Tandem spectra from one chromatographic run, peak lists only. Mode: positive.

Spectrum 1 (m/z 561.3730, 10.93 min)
<peaks>
[127.071] 75.40,
[170.084] 45.92,
[178.086] 54.11,
[210.225] 54.11,
[282.009] 100.00,
[318.247] 45.92,
[337.238] 50.84,
[368.187] 45.92,
[385.168] 79.68,
[385.181] 71.19,
[386.195] 59.02,
[405.226] 49.20,
[407.125] 83.62,
[438.161] 60.66,
[456.221] 50.84,
[461.188] 81.95,
[479.285] 62.30,
[482.201] 44.25,
[509.406] 59.02,
[515.435] 50.84,
[523.271] 93.45,
[533.707] 45.92,
[542.260] 45.92,
[557.795] 45.92
</peaks>

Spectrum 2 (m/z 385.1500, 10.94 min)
<peaks>
[95.093] 62.25,
[135.113] 24.49,
[138.124] 21.43,
[164.152] 19.38,
[184.131] 24.49,
[201.172] 67.35,
[204.062] 25.51,
[205.126] 19.38,
[215.112] 20.40,
[223.185] 20.40,
[231.103] 20.40,
[231.165] 18.36,
[239.142] 18.36,
[246.228] 20.40,
[257.140] 37.75,
[257.184] 23.47,
[316.772] 22.45,
[338.710] 19.38,
[344.271] 19.38,
[345.230] 100.00,
[346.025] 18.36,
[353.231] 19.38,
[367.279] 18.36
</peaks>

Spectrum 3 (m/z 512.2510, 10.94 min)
<peaks>
[77.037] 25.98,
[133.083] 40.17,
[133.090] 100.00,
[177.115] 24.90,
[190.955] 23.82,
[191.146] 22.74,
[214.113] 32.49,
[218.160] 28.15,
[233.178] 23.82,
[234.159] 40.07,
[255.157] 22.74,
[257.271] 35.71,
[274.135] 25.98,
[280.959] 22.74,
[330.344] 27.06,
[331.172] 25.98,
[386.170] 27.06,
[428.204] 63.89,
[433.252] 22.74,
[433.302] 27.06,
[438.211] 22.74,
[459.739] 37.91,
[460.229] 27.06,
[467.380] 34.63,
[471.320] 56.29,
[471.386] 74.71,
[474.378] 28.15,
[475.288] 24.90
</peaks>

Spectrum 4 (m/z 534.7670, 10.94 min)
<peaks>
[109.099] 30.44,
[126.071] 37.68,
[139.072] 100.00,
[139.147] 40.59,
[145.127] 44.94,
[149.042] 34.79,
[155.078] 43.47,
[182.153] 36.24,
[209.166] 75.35,
[210.153] 58.00,
[263.115] 46.38,
[307.190] 60.88,
[365.213] 56.53,
[385.175] 78.29,
[416.252] 36.24,
[423.193] 33.32,
[435.182] 34.79,
[436.792] 37.68,
[437.195] 31.88,
[456.190] 46.38,
[458.284] 31.88,
[464.225] 31.88,
[491.326] 33.32,
[495.367] 82.59,
[498.412] 49.29,
[509.298] 39.15,
[524.711] 33.32,
[525.223] 34.79
</peaks>

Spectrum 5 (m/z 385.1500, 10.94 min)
<peaks>
[81.077] 39.14,
[82.073] 27.17,
[123.119] 32.60,
[133.088] 32.60,
[136.117] 28.25,
[148.119] 21.75,
[157.102] 21.75,
[171.121] 22.83,
[177.126] 19.57,
[185.134] 27.17,
[195.136] 20.65,
[202.160] 19.57,
[209.115] 26.09,
[213.058] 28.25,
[222.868] 21.75,
[240.897] 21.75,
[256.139] 100.00,
[268.143] 21.75,
[295.116] 28.25,
[303.132] 23.92,
[315.213] 21.75,
[316.299] 21.75,
[337.217] 31.52,
[345.212] 25.00,
[345.228] 44.57,
[345.287] 21.75,
[359.206] 27.17,
[367.316] 31.52
</peaks>

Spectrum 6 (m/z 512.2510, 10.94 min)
<peaks>
[105.071] 35.06,
[112.046] 31.16,
[117.085] 32.47,
[121.087] 27.28,
[133.089] 36.37,
[140.074] 29.88,
[167.125] 33.78,
[168.062] 40.25,
[178.119] 37.66,
[184.083] 31.16,
[219.109] 27.28,
[234.140] 27.28,
[256.229] 36.37,
[256.263] 38.96,
[283.176] 32.47,
[357.824] 27.28,
[375.240] 42.86,
[385.190] 32.47,
[386.193] 29.88,
[387.182] 53.24,
[391.225] 33.78,
[424.209] 68.84,
[430.215] 31.16,
[440.220] 36.37,
[453.241] 31.16,
[471.296] 100.00,
[494.487] 29.88,
[497.015] 31.16
</peaks>

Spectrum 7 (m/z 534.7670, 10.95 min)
<peaks>
[185.886] 32.30,
[191.059] 32.30,
[227.132] 75.37,
[228.104] 78.46,
[243.122] 35.37,
[271.158] 67.70,
[286.216] 36.91,
[287.150] 33.85,
[288.977] 38.46,
[312.137] 100.00,
[331.928] 32.30,
[362.217] 32.30,
[403.223] 38.46,
[412.334] 36.91,
[413.185] 36.91,
[417.950] 36.91,
[420.238] 38.46,
[447.373] 38.46,
[475.301] 56.93,
[476.314] 46.16,
[477.347] 44.62,
[478.273] 53.84,
[492.379] 35.37,
[493.279] 40.00,
[495.325] 35.37,
[501.256] 33.85,
[518.449] 53.84,
[526.732] 35.37
</peaks>

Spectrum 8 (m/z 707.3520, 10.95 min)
<peaks>
[587.404] 100.00
</peaks>

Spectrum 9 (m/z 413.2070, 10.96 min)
<peaks>
[119.090] 5.00,
[133.999] 4.48,
[139.109] 4.31,
[157.103] 7.24,
[165.095] 4.48,
[166.093] 5.34,
[183.053] 8.45,
[188.984] 20.18,
[188.990] 6.73,
[211.073] 4.31,
[217.116] 5.00,
[239.178] 4.83,
[242.096] 100.00,
[243.099] 6.90,
[265.145] 8.28,
[275.216] 8.97,
[287.201] 4.48,
[290.873] 4.65,
[299.167] 4.31,
[301.109] 58.94,
[301.138] 18.10,
[302.119] 7.59,
[339.310] 4.48,
[349.300] 4.83,
[370.191] 5.17,
[373.212] 6.73,
[373.244] 4.48,
[413.206] 7.07
</peaks>

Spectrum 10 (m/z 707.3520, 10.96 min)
<peaks>
[528.418] 100.00
</peaks>

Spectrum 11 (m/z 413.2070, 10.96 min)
<peaks>
[84.015] 3.60,
[119.040] 4.86,
[123.114] 4.23,
[129.975] 3.92,
[141.134] 10.18,
[149.023] 3.60,
[157.108] 8.31,
[159.046] 3.76,
[159.058] 4.23,
[170.947] 5.01,
[173.140] 3.60,
[175.058] 4.70,
[179.097] 4.23,
[188.988] 20.28,
[227.106] 4.39,
[234.130] 3.76,
[242.100] 100.00,
[242.155] 4.23,
[243.096] 7.05,
[249.144] 5.64,
[301.103] 44.85,
[301.120] 12.89,
[302.119] 7.20,
[311.322] 3.92,
[314.224] 7.52,
[329.153] 7.67,
[373.255] 6.73,
[413.202] 4.23
</peaks>

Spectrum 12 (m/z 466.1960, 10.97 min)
<peaks>
[224.946] 20.50,
[373.914] 2.26,
[385.180] 100.00,
[422.230] 43.70,
[423.233] 11.82
</peaks>

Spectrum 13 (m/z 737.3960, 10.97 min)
<peaks>
[89.067] 0.73,
[177.113] 1.08,
[308.173] 0.64,
[401.147] 0.50,
[441.183] 0.58,
[506.321] 0.68,
[563.768] 0.52,
[582.413] 1.12,
[611.375] 0.98,
[656.968] 0.60,
[675.431] 0.52,
[720.435] 1.27,
[737.404] 100.00
</peaks>

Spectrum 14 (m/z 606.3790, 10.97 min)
<peaks>
[153.023] 30.35,
[197.135] 26.97,
[238.107] 23.59,
[273.223] 23.59,
[279.076] 23.59,
[303.190] 73.03,
[315.145] 77.56,
[324.091] 30.35,
[331.955] 31.46,
[334.318] 57.30,
[364.270] 26.97,
[366.202] 33.70,
[371.233] 23.59,
[385.181] 29.22,
[415.822] 25.84,
[458.409] 29.22,
[465.382] 100.00,
[477.227] 24.73,
[482.168] 24.73,
[483.178] 28.43,
[483.191] 68.58,
[512.381] 28.10,
[524.146] 30.35,
[524.443] 25.84,
[529.702] 57.30,
[548.160] 24.73,
[588.476] 26.97,
[594.894] 37.08
</peaks>

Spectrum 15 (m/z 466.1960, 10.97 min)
<peaks>
[224.941] 8.61,
[224.952] 10.16,
[385.180] 100.00,
[422.231] 87.74,
[423.230] 10.72,
[423.249] 3.97
</peaks>

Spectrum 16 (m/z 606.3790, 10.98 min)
<peaks>
[59.054] 37.05,
[117.084] 30.87,
[133.086] 35.81,
[244.183] 27.16,
[252.130] 66.69,
[262.170] 40.73,
[279.101] 39.51,
[302.171] 29.64,
[309.220] 67.90,
[318.136] 37.05,
[330.170] 28.40,
[381.441] 32.10,
[385.186] 30.87,
[395.347] 100.00,
[405.453] 30.87,
[413.487] 33.34,
[439.161] 32.10,
[444.218] 29.64,
[463.773] 35.81,
[484.180] 58.02,
[485.274] 34.56,
[501.335] 44.44,
[520.236] 29.64,
[533.326] 38.27,
[560.407] 34.56,
[565.303] 37.05,
[571.434] 27.16,
[584.860] 27.16
</peaks>

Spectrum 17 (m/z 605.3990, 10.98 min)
<peaks>
[116.079] 44.00,
[138.067] 81.97,
[148.073] 40.00,
[149.033] 100.00,
[213.122] 52.00,
[250.147] 40.00,
[284.018] 44.00,
[291.959] 40.00,
[317.069] 42.00,
[345.098] 50.00,
[345.167] 44.00,
[348.223] 48.00,
[377.222] 61.97,
[385.175] 42.00,
[399.252] 44.00,
[405.243] 42.00,
[413.195] 96.00,
[440.205] 50.00,
[471.703] 64.00,
[479.313] 56.00,
[508.307] 56.00,
[522.486] 50.00,
[549.244] 42.00,
[553.140] 100.00,
[562.372] 56.00,
[570.377] 44.00,
[585.283] 65.97,
[600.922] 52.00
</peaks>

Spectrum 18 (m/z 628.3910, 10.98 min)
<peaks>
[59.054] 28.43,
[115.090] 100.00,
[123.120] 42.10,
[157.096] 26.32,
[164.155] 30.52,
[192.071] 38.93,
[212.155] 38.93,
[252.278] 40.01,
[256.163] 28.43,
[262.257] 31.57,
[333.761] 31.57,
[347.301] 41.05,
[353.298] 26.32,
[353.310] 36.84,
[365.346] 30.52,
[367.245] 41.05,
[369.312] 87.37,
[370.318] 52.63,
[371.296] 38.93,
[384.337] 67.38,
[385.192] 42.10,
[388.288] 47.37,
[423.070] 34.74,
[453.168] 42.10,
[476.413] 29.47,
[487.280] 38.93,
[530.302] 41.05,
[586.336] 33.69
</peaks>

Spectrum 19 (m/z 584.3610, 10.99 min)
<peaks>
[71.085] 39.16,
[117.097] 33.78,
[118.099] 60.80,
[132.104] 37.84,
[147.059] 83.76,
[155.015] 64.84,
[184.032] 60.80,
[197.072] 40.52,
[216.134] 81.04,
[239.143] 32.42,
[245.065] 40.52,
[261.952] 35.12,
[322.347] 36.48,
[343.086] 32.42,
[350.244] 44.56,
[351.254] 44.56,
[399.213] 74.32,
[400.202] 36.48,
[417.219] 52.68,
[433.358] 33.78,
[461.205] 100.00,
[482.207] 48.64,
[503.179] 62.12,
[522.162] 36.48,
[525.275] 33.78,
[543.280] 56.44,
[566.338] 39.16,
[566.470] 51.32
</peaks>

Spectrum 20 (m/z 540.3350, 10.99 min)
<peaks>
[100.122] 90.79,
[117.096] 100.00,
[157.083] 24.16,
[199.087] 30.00,
[228.062] 27.51,
[240.276] 20.00,
[277.144] 26.67,
[289.227] 49.18,
[327.191] 49.18,
[330.033] 19.16,
[334.249] 28.33,
[358.056] 20.00,
[379.360] 22.49,
[385.177] 34.99,
[398.197] 40.01,
[404.289] 29.17,
[416.228] 89.97,
[428.235] 20.00,
[437.344] 20.00,
[441.240] 23.33,
[446.907] 30.00,
[456.187] 20.83,
[463.186] 22.49,
[480.296] 22.49,
[480.432] 34.99,
[498.338] 26.67,
[501.239] 20.00,
[504.206] 27.51
</peaks>

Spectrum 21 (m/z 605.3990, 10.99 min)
<peaks>
[117.091] 52.33,
[213.117] 40.67,
[220.946] 48.84,
[247.130] 36.02,
[251.129] 34.86,
[254.983] 32.53,
[268.153] 38.35,
[271.000] 32.53,
[306.148] 31.37,
[328.253] 52.33,
[375.198] 32.53,
[479.266] 31.37,
[483.115] 100.00,
[483.188] 40.67,
[484.183] 45.33,
[494.779] 77.86,
[507.286] 51.16,
[508.992] 31.37,
[560.382] 44.16,
[570.418] 50.00,
[588.371] 54.65,
[595.416] 34.86
</peaks>

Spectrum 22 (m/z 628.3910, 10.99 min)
<peaks>
[110.064] 41.67,
[115.082] 83.34,
[115.090] 70.87,
[117.075] 33.34,
[221.139] 44.46,
[308.965] 55.56,
[314.138] 68.08,
[327.163] 31.95,
[351.302] 59.75,
[352.332] 31.95,
[353.318] 100.00,
[365.318] 54.16,
[367.307] 33.34,
[369.207] 61.15,
[370.310] 37.51,
[383.327] 34.74,
[384.338] 77.81,
[401.152] 84.74,
[401.348] 63.89,
[407.167] 34.74,
[488.223] 43.07,
[513.179] 37.51,
[548.326] 33.34,
[553.398] 34.74,
[568.279] 56.96,
[576.885] 31.95,
[589.219] 36.11,
[606.392] 34.74
</peaks>

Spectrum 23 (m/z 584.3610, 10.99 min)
<peaks>
[113.102] 25.58,
[197.094] 26.74,
[197.174] 36.03,
[200.117] 31.39,
[211.154] 40.71,
[241.125] 60.45,
[245.167] 29.06,
[247.980] 26.74,
[300.055] 38.35,
[326.168] 24.42,
[337.083] 27.90,
[401.132] 25.58,
[417.232] 63.94,
[441.114] 27.90,
[445.374] 56.97,
[460.221] 31.39,
[461.205] 74.39,
[463.206] 26.74,
[464.182] 100.00,
[464.226] 26.74,
[487.404] 25.58,
[502.145] 24.42,
[544.322] 29.06,
[566.466] 25.58,
[566.486] 39.03,
[566.508] 29.06,
[567.255] 53.48,
[567.366] 29.06
</peaks>

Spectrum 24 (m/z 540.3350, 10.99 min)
<peaks>
[99.120] 28.98,
[101.104] 33.66,
[133.085] 23.36,
[135.093] 56.99,
[161.100] 25.23,
[177.113] 47.61,
[183.095] 21.49,
[219.202] 26.16,
[291.237] 28.98,
[314.876] 30.83,
[333.677] 71.02,
[351.307] 24.30,
[359.711] 25.23,
[373.132] 51.40,
[375.146] 22.43,
[385.194] 50.46,
[398.210] 100.00,
[399.310] 27.10,
[411.167] 28.98,
[416.207] 35.51,
[449.281] 27.10,
[456.183] 42.07,
[468.393] 34.57,
[481.332] 28.04,
[493.801] 30.83,
[499.141] 30.83,
[499.344] 33.66,
[504.337] 26.16
</peaks>

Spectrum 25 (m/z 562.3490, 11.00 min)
<peaks>
[87.053] 18.19,
[113.100] 17.25,
[146.087] 13.06,
[231.968] 13.99,
[250.972] 16.32,
[273.179] 100.00,
[282.016] 17.71,
[284.017] 15.39,
[293.245] 20.04,
[327.261] 12.40,
[369.086] 12.59,
[379.188] 13.99,
[386.178] 16.79,
[394.187] 13.06,
[397.140] 11.66,
[399.139] 27.52,
[411.161] 20.99,
[425.107] 14.45,
[480.170] 39.64,
[480.187] 38.58,
[481.160] 14.93,
[481.173] 20.70,
[481.792] 12.12,
[523.129] 16.32,
[527.290] 13.99
</peaks>

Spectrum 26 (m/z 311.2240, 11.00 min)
<peaks>
[79.059] 55.62,
[95.085] 92.29,
[107.054] 31.95,
[109.065] 56.78,
[109.101] 49.73,
[123.112] 68.64,
[133.108] 35.50,
[137.132] 50.89,
[148.077] 53.23,
[161.093] 95.66,
[161.099] 96.55,
[161.106] 100.00,
[162.109] 91.67,
[171.106] 30.76,
[177.170] 46.15,
[195.171] 30.76,
[198.139] 62.71,
[204.099] 82.82,
[213.146] 86.36,
[255.116] 41.41,
[261.255] 49.69,
[270.279] 72.19,
[282.147] 30.76,
[282.180] 57.97,
[293.133] 89.90,
[293.227] 31.95,
[294.230] 33.13,
[296.233] 33.13
</peaks>

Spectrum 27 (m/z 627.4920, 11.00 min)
<peaks>
[115.087] 100.00,
[148.062] 17.17,
[222.149] 34.33,
[253.164] 18.66,
[261.205] 36.56,
[276.117] 18.66,
[282.200] 19.40,
[324.213] 17.91,
[325.152] 17.91,
[347.311] 38.06,
[351.293] 26.41,
[351.308] 64.13,
[353.299] 29.10,
[365.304] 25.71,
[365.317] 56.37,
[366.334] 22.40,
[385.196] 18.67,
[439.183] 17.17,
[470.370] 18.66,
[495.552] 29.10,
[504.328] 26.86,
[506.207] 31.33,
[544.154] 17.91,
[567.350] 36.56,
[595.274] 17.91,
[609.524] 17.91,
[610.140] 24.63,
[614.846] 37.31
</peaks>

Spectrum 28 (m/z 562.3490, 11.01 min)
<peaks>
[177.112] 47.85,
[201.115] 73.70,
[215.078] 31.59,
[252.981] 31.59,
[253.992] 31.59,
[254.216] 28.72,
[267.997] 100.00,
[268.009] 28.72,
[270.186] 31.59,
[273.163] 36.38,
[282.013] 49.47,
[289.943] 47.85,
[327.249] 31.54,
[343.231] 30.63,
[344.101] 37.34,
[355.295] 36.38,
[424.692] 39.25,
[433.170] 30.63,
[436.072] 32.54,
[536.681] 38.29
</peaks>

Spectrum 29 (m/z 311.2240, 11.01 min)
<peaks>
[57.073] 27.29,
[96.090] 24.79,
[109.108] 35.54,
[111.117] 20.66,
[127.044] 42.16,
[135.046] 29.76,
[135.125] 70.29,
[145.096] 37.20,
[156.142] 29.76,
[161.098] 76.87,
[163.150] 22.32,
[171.110] 36.01,
[180.191] 42.16,
[185.130] 22.32,
[212.141] 54.57,
[213.156] 48.79,
[225.123] 30.60,
[229.157] 21.49,
[230.150] 21.49,
[230.160] 33.89,
[234.068] 22.32,
[238.167] 24.79,
[246.723] 23.97,
[261.267] 38.85,
[270.281] 20.15,
[284.165] 32.23,
[294.224] 100.00,
[307.040] 23.15
</peaks>

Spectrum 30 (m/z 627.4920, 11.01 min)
<peaks>
[130.043] 28.51,
[232.864] 23.88,
[262.121] 23.88,
[265.169] 19.25,
[322.227] 30.03,
[347.293] 23.11,
[349.178] 21.57,
[351.299] 100.00,
[352.298] 40.84,
[365.311] 75.48,
[380.333] 24.66,
[385.180] 57.79,
[387.133] 22.34,
[421.158] 40.07,
[456.728] 33.90,
[464.127] 24.66,
[465.311] 19.25,
[476.289] 25.43,
[489.210] 25.43,
[502.381] 30.83,
[523.422] 30.03,
[568.321] 23.88,
[581.266] 54.69,
[588.264] 23.11,
[588.373] 27.73,
[604.356] 20.80,
[610.522] 20.80,
[611.489] 20.04
</peaks>

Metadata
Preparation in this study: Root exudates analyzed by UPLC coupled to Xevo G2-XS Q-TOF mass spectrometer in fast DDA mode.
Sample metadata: run type: pooled QC
Study: CoverCrop RootExudates LCMS/MS DDA
Accession: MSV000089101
